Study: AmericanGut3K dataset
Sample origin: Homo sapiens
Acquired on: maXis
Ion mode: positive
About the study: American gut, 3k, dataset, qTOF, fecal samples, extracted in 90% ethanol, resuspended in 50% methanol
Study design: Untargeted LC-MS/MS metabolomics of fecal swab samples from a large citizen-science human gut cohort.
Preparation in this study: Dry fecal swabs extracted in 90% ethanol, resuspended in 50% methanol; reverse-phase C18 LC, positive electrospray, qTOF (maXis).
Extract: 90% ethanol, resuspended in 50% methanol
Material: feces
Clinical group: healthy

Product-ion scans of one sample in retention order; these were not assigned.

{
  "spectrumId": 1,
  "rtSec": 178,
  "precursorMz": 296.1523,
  "ions": [[120.0467,6],[133.0849,12],[139.0482,3],[151.8696,6],[154.0715,7],[155.0631,4],[155.9735,3],[169.0429,4],[181.0354,5],[187.0409,4],[188.9791,3],[195.0597,4],[196.0893,6],[197.8768,5],[206.0888,5],[208.0566,3],[209.0575,5],[212.0420,6],[214.9507,5],[218.1525,3],[230.0565,4],[232.0548,4],[232.1721,7],[255.0627,3],[256.8895,3],[272.1375,5],[272.9277,6],[273.1208,12],[278.1003,4],[279.1144,3],[294.1457,22],[296.1512,100]]
}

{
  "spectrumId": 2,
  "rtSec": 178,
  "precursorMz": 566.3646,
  "ions": [[89.0587,25],[133.0848,30],[177.1107,13],[221.1367,5],[265.1629,2],[309.1910,2],[547.3326,61],[548.3352,15],[549.3373,3],[564.3587,100],[566.3639,6]]
}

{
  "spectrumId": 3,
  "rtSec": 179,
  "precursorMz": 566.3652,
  "ions": [[89.0589,25],[133.0848,26],[134.0882,2],[177.1109,12],[221.1366,3],[265.1642,3],[547.3319,63],[548.3349,16],[549.3365,4],[564.3591,100],[566.3622,6]]
}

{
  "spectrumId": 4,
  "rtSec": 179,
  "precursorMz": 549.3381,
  "ions": [[87.0428,6],[89.0586,89],[90.0614,3],[131.0698,6],[133.0849,94],[134.0877,6],[175.0935,5],[177.1112,53],[178.1139,4],[221.1368,14],[239.1471,2],[265.1630,8],[283.1750,3],[309.1882,6],[327.1990,3],[353.2153,5],[397.2417,3],[441.2691,3],[459.2805,5],[503.3048,7],[547.3325,100],[549.3355,6]]
}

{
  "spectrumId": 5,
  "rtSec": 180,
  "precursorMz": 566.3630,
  "ions": [[87.0427,3],[89.0588,33],[90.0621,2],[133.0847,30],[134.0885,2],[175.0943,2],[177.1112,14],[221.1389,3],[265.1628,3],[547.3320,61],[548.3360,16],[549.3422,4],[564.3594,100],[566.3668,5]]
}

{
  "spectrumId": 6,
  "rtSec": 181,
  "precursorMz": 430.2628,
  "ions": [[83.0461,8],[87.0433,100],[89.0580,19],[121.0993,11],[133.0857,41],[175.0918,9],[177.1105,20],[178.1145,11],[183.0777,10],[189.0833,7],[193.1045,6],[207.0530,11],[210.1140,8],[247.0486,10],[247.9987,8],[251.1231,5],[263.1418,7],[307.1854,6],[327.2100,8],[350.0408,7],[369.1942,8],[375.2038,7],[381.7234,8],[382.7284,16],[384.2023,16],[412.1231,8],[413.1925,7],[413.2317,76],[414.2304,16],[428.1157,6],[428.1445,5],[428.2454,25],[430.2598,55]]
}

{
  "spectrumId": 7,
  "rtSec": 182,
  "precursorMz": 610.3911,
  "ions": [[87.0429,3],[89.0586,26],[133.0847,26],[134.0887,2],[177.1111,10],[221.1385,3],[591.3593,45],[592.3613,10],[593.3615,2],[608.3846,100],[610.3918,6]]
}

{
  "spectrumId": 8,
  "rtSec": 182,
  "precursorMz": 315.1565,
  "ions": [[89.0582,6],[102.0675,2],[124.9908,2],[133.0842,5],[139.0507,2],[144.0837,3],[145.0147,3],[148.0557,2],[163.0280,4],[175.0771,2],[176.0992,2],[178.1167,3],[179.0188,2],[181.0385,2],[183.0763,3],[189.9505,2],[192.9696,2],[196.0869,6],[197.1022,2],[198.1134,2],[207.0535,11],[232.1299,2],[233.0695,10],[240.0780,2],[240.1067,2],[251.0791,4],[252.0827,2],[277.0982,4],[290.0607,2],[293.1419,13],[294.1118,2],[307.6807,2],[315.1563,100]]
}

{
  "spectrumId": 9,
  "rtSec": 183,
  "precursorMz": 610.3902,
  "ions": [[87.0433,2],[89.0589,18],[133.0852,21],[177.1111,9],[221.1371,3],[591.3589,41],[592.3628,12],[593.3636,2],[608.3850,100],[610.3898,6]]
}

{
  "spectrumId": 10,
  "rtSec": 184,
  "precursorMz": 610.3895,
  "ions": [[87.0431,2],[89.0588,21],[133.0848,21],[177.1114,9],[221.1366,2],[591.3589,40],[592.3619,12],[593.3638,3],[608.3853,100],[610.3912,6]]
}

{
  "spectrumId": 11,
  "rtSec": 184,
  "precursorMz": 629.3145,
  "ions": [[293.1484,2],[315.1566,2],[569.3165,10],[570.3192,5],[627.3198,100],[629.3136,96]]
}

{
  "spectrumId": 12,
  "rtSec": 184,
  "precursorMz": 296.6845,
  "ions": [[80.0545,27],[80.9496,3],[81.0557,4],[87.0426,10],[89.0585,100],[89.9308,5],[90.0645,8],[102.0676,25],[111.0747,6],[124.0787,30],[133.0850,65],[134.0895,8],[135.0873,3],[146.0925,15],[155.0999,26],[155.9992,3],[158.9626,4],[173.0878,5],[175.2000,3],[177.1096,33],[179.1145,4],[195.0426,4],[199.1287,5],[221.1327,6],[239.8991,3],[239.9776,4],[240.1510,3],[253.0480,3],[256.9507,2],[259.0827,3],[262.1570,4],[265.1605,4],[277.2120,2]]
}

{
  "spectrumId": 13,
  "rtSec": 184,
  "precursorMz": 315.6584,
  "ions": [[80.0537,6],[89.0584,25],[121.0636,5],[133.0828,6],[139.0511,6],[144.0755,11],[161.0614,9],[163.0254,15],[166.0685,5],[166.0894,18],[174.0718,5],[177.1075,6],[182.0648,5],[183.0754,5],[188.1044,8],[189.0969,5],[198.1002,5],[205.0860,5],[207.0535,26],[210.0392,5],[218.0973,15],[227.1018,13],[232.1326,9],[233.0674,13],[234.0697,7],[247.0764,5],[251.0770,11],[262.1239,5],[271.1482,6],[271.2302,6],[277.0927,24],[293.1424,39],[307.1747,13],[309.2016,5],[315.6591,100]]
}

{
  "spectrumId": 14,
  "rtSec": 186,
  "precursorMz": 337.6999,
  "ions": [[89.0579,82],[133.0841,40],[144.0746,48],[145.0130,10],[163.0235,17],[166.0910,58],[167.0946,12],[177.1128,17],[183.0775,12],[188.1017,100],[196.0840,16],[207.0518,18],[210.1136,31],[225.0684,8],[226.0209,10],[232.1283,56],[233.0696,22],[240.1084,13],[251.0799,22],[277.0938,14],[281.0930,9],[287.1354,10],[290.6916,10],[315.1575,29],[319.1884,9],[321.1181,10],[322.1250,11],[329.1506,12],[329.1906,21],[329.6884,17],[330.1866,9],[336.1684,8]]
}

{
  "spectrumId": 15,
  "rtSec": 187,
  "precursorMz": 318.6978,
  "ions": [[80.0534,16],[87.0376,2],[89.0587,100],[90.0617,4],[102.0672,20],[111.0730,4],[124.0810,16],[131.0693,6],[133.0851,70],[134.0888,7],[146.0923,10],[151.0995,2],[155.0984,33],[164.1018,2],[175.0950,5],[177.1113,41],[178.1125,4],[199.1259,7],[219.1186,2],[221.1378,9],[243.1532,3],[265.1625,7],[283.1783,3]]
}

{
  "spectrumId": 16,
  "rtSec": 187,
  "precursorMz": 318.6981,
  "ions": [[80.0541,21],[81.0560,2],[87.0389,4],[89.0588,100],[90.0620,2],[102.0674,21],[107.0694,4],[111.0735,3],[124.0792,21],[133.0853,85],[134.0879,3],[146.0927,13],[155.0980,27],[164.1019,2],[177.1117,39],[199.1230,8],[221.1360,6],[222.1414,2]]
}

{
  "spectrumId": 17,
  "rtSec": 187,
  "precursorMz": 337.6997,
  "ions": [[80.0547,5],[89.0585,83],[90.0613,10],[131.0531,5],[133.0848,49],[134.0909,10],[144.0773,44],[155.0975,8],[161.0655,8],[166.0890,100],[177.1103,29],[178.1130,8],[188.1018,41],[189.0428,12],[196.0861,14],[210.1151,19],[221.1332,12],[227.1047,7],[232.1291,25],[233.0700,7],[240.1127,6],[251.0776,18],[271.1238,11],[276.1561,6],[277.0991,16],[293.1480,12],[306.1550,6],[315.1556,31],[321.1185,8],[329.1839,40],[330.1945,7]]
}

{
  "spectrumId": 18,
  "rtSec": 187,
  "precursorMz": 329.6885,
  "ions": [[89.0586,100],[90.0592,4],[107.0686,8],[119.0017,3],[122.0631,10],[130.0816,3],[131.0687,8],[133.0834,61],[134.0788,5],[144.0766,80],[147.0938,4],[153.0847,3],[166.0457,3],[166.0889,55],[167.0623,3],[177.1114,47],[178.1152,9],[187.1009,3],[188.1007,31],[188.2086,3],[193.0640,3],[199.0954,4],[210.1164,11],[211.1034,3],[219.1192,4],[221.1382,10],[222.1353,4],[232.1308,5],[254.1269,3],[264.1122,3],[269.0720,3],[283.1712,6],[297.1830,3],[309.1899,3]]
}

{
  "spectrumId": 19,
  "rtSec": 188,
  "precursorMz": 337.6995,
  "ions": [[89.0588,100],[117.0881,10],[133.0851,67],[144.0767,35],[166.0891,77],[173.0773,11],[177.1067,27],[181.0375,7],[188.1021,43],[196.0839,8],[207.0520,23],[210.1163,29],[218.0950,12],[221.1397,12],[231.0540,6],[233.0695,13],[240.1133,7],[251.0783,8],[262.1228,10],[266.1642,9],[275.7745,7],[277.0965,22],[278.0992,8],[284.1776,6],[293.1390,10],[295.1071,7],[307.6794,7],[315.1556,41],[316.1670,12],[321.1234,11],[329.1839,23],[329.6906,8],[330.1911,7]]
}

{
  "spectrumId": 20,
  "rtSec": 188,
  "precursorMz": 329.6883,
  "ions": [[89.0588,100],[91.0611,4],[107.0673,5],[110.0702,3],[133.0600,4],[133.0836,29],[144.0767,55],[155.1032,7],[156.1101,3],[166.0903,31],[173.0765,6],[177.1109,26],[188.1031,18],[189.1019,4],[193.0597,5],[211.0579,3],[215.0820,3],[221.1353,13],[232.1307,4],[249.0896,3],[263.1089,3],[276.1581,3],[277.0944,3],[283.1797,7],[284.1831,3],[303.1390,3],[305.1653,4],[307.6717,4],[310.1923,3],[313.1070,3],[329.6892,5]]
}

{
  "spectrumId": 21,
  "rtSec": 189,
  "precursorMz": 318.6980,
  "ions": [[80.0545,17],[87.0410,10],[89.0588,99],[90.0618,8],[102.0676,21],[105.0599,2],[111.0700,10],[123.0849,4],[124.0786,18],[131.0681,3],[133.0851,100],[134.0897,9],[135.1014,4],[142.0873,3],[144.0326,3],[146.0935,16],[155.0982,16],[164.1043,2],[165.1042,3],[170.1454,3],[177.1118,34],[178.1109,6],[181.9453,3],[190.1136,3],[199.1229,5],[201.1278,3],[210.9111,2],[214.8922,3],[221.1345,2],[239.1515,4],[261.1087,2],[264.1403,3],[265.1601,3],[267.8883,3],[272.9425,3],[285.1462,3]]
}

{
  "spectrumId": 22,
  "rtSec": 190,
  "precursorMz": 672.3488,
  "ions": [[207.1003,2],[257.1001,2],[269.1126,3],[305.3307,2],[325.1071,2],[331.0818,3],[371.1852,3],[384.9801,3],[395.0299,5],[424.0801,3],[427.1061,3],[428.0899,3],[433.1543,3],[451.1955,2],[495.0511,3],[530.0577,3],[547.6964,4],[558.9553,3],[566.4837,3],[569.3086,3],[587.1046,4],[592.2708,3],[596.6624,2],[601.9962,3],[613.3441,42],[614.3499,9],[615.3388,4],[616.1035,2],[625.0347,3],[637.1989,3],[652.0063,4],[660.8751,3],[669.2365,2],[669.3849,3],[669.6775,2],[672.3496,100]]
}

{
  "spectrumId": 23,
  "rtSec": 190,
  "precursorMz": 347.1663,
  "ions": [[80.0587,8],[89.0585,60],[90.0619,5],[102.0618,6],[103.0353,6],[117.0630,5],[124.0793,21],[133.0831,100],[146.0838,6],[155.0978,13],[164.1038,7],[169.0665,5],[176.9819,5],[177.1102,29],[178.8881,5],[188.0954,9],[199.1236,5],[202.9939,5],[208.1308,7],[217.0439,9],[221.1362,36],[225.1221,5],[227.2009,6],[230.1776,7],[239.1446,6],[243.1474,7],[255.0939,5],[257.0999,6],[282.0388,5],[295.0875,6],[309.1952,7],[327.0091,5],[327.1824,5],[340.2128,7],[345.1617,5],[347.1684,68]]
}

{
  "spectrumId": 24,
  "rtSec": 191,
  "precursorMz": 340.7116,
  "ions": [[80.0538,18],[87.0431,3],[89.0585,100],[90.0620,3],[102.0671,26],[111.0719,5],[124.0804,23],[131.0681,4],[133.0848,89],[134.0868,8],[142.0920,2],[146.0948,9],[147.0927,3],[155.0971,20],[164.1034,4],[168.1054,5],[177.1115,46],[178.1104,3],[199.1248,8],[221.1365,9],[222.1370,2],[243.1431,2],[265.1677,3],[327.1956,2]]
}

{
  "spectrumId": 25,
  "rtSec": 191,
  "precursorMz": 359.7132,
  "ions": [[89.0591,100],[90.0641,10],[107.0718,8],[133.0845,62],[134.0903,12],[144.0751,31],[161.0650,5],[166.0892,61],[173.0770,9],[175.0949,6],[177.1106,28],[188.1029,49],[189.0378,7],[207.0556,17],[210.1153,33],[221.1380,12],[232.1281,18],[233.0704,12],[240.1116,5],[251.0720,6],[254.1409,13],[277.0957,5],[284.1361,6],[329.1852,7],[337.1732,8],[340.2133,5],[340.7122,13],[341.2151,8],[349.2141,5],[351.2009,50],[351.6957,7]]
}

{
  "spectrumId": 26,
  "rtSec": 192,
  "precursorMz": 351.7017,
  "ions": [[80.0517,2],[89.0589,100],[90.0636,2],[102.0627,3],[122.0640,2],[123.1171,4],[133.0857,43],[134.0893,6],[144.0766,45],[149.0161,3],[155.0942,3],[166.0670,3],[166.0888,29],[173.0717,2],[177.1111,24],[178.1140,3],[188.1015,28],[189.1059,4],[210.1137,12],[221.1384,10],[222.1461,3],[232.1352,2],[243.1805,3],[254.1440,5],[261.1199,3],[265.1314,3],[331.2047,2]]
}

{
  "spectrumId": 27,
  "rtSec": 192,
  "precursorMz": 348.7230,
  "ions": [[80.0543,13],[81.0691,2],[87.0427,4],[89.0587,100],[102.0674,12],[103.0367,4],[111.0770,3],[124.0796,10],[133.0177,2],[133.0849,77],[134.0894,6],[144.0777,13],[146.0901,7],[151.0945,3],[155.0991,14],[164.1036,2],[166.0899,8],[168.1095,4],[177.1110,50],[188.1032,10],[195.1251,4],[199.0852,2],[199.1272,21],[210.1091,4],[221.1369,10],[243.1535,7],[265.1607,8],[283.1505,3],[283.1781,6],[318.1900,3],[340.2117,6],[347.1694,5]]
}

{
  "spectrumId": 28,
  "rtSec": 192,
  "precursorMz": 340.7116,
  "ions": [[80.0346,2],[80.0537,11],[87.0428,4],[88.0471,3],[89.0587,100],[90.0616,5],[102.0658,20],[111.0721,5],[124.0791,25],[133.0851,86],[134.0885,3],[142.0884,3],[146.0923,5],[155.0972,13],[164.1071,4],[177.1103,27],[199.1223,8],[221.1377,13],[236.9141,2]]
}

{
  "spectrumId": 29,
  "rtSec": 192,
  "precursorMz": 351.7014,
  "ions": [[89.0585,100],[90.0624,9],[93.0687,4],[102.0676,5],[133.0842,37],[134.0722,5],[144.0764,29],[166.0878,31],[167.0891,4],[173.0765,4],[175.0774,5],[175.0954,5],[177.1123,19],[178.1098,10],[188.1011,16],[202.1018,4],[217.1005,7],[219.0746,4],[221.1344,6],[254.1350,10],[271.9290,4],[287.1636,4],[309.1847,5],[311.1864,5],[324.2088,4],[328.2260,5],[349.0337,4]]
}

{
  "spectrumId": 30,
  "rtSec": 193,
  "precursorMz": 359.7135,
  "ions": [[87.0424,22],[89.0585,100],[103.0356,13],[120.0451,10],[133.0835,97],[144.0757,59],[146.0935,10],[147.0626,10],[155.0988,10],[166.0894,92],[177.1110,19],[188.1010,50],[207.0531,22],[210.1133,50],[217.1085,14],[232.1253,32],[255.1400,12],[262.1207,11],[265.1595,14],[271.1238,12],[277.0975,13],[277.1570,14],[319.1400,12],[329.6854,11],[337.6776,10],[341.2155,15],[351.2070,48],[351.7100,19]]
}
